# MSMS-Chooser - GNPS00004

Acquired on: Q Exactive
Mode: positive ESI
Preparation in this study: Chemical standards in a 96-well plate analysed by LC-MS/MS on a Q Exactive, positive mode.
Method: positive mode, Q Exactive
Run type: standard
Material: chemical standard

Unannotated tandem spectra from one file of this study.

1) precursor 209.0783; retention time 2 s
209.079 100
191.068 6
84.960 5
149.060 3
121.101 3
86.097 2
167.106 2
185.075 2
163.027 2
100.112 2
163.073 2
86.956 2
115.897 2
187.858 2

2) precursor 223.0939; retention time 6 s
223.094 100
191.105 11
179.066 10
84.960 10
123.081 9
163.073 8
205.084 7
108.977 5
124.828 5
129.102 5
136.915 5
166.195 4
72.000 4
57.072 4

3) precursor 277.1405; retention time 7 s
277.141 100
262.929 15
235.170 5
181.095 4
214.100 4
105.983 3

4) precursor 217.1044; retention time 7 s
217.105 100
203.023 65
185.012 11
80.948 11
84.960 5
159.033 5
56.966 5
202.962 4
134.118 3
74.976 3
135.953 3
74.026 3
186.990 3
51.973 2

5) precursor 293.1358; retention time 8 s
293.136 100
193.139 8
235.094 8
123.117 6
102.092 5
163.073 5
201.179 4
160.174 4
91.922 4
83.881 4
85.968 4
65.897 4

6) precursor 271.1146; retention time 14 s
271.115 100
197.078 76
123.042 64
84.960 27
260.933 25
175.028 17
124.023 17
83.011 16
118.885 16
137.058 16
171.046 16
93.068 15
165.914 15
100.972 15

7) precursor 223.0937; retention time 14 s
223.094 100
84.960 7
121.101 7
163.074 7
84.081 5
198.150 5
58.064 3

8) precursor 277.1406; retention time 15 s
277.141 100
262.929 10
235.170 5
252.945 4
89.936 4
248.940 3
68.030 3

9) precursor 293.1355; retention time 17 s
293.136 100
191.151 6
84.960 6
208.174 5
117.011 5
222.967 5
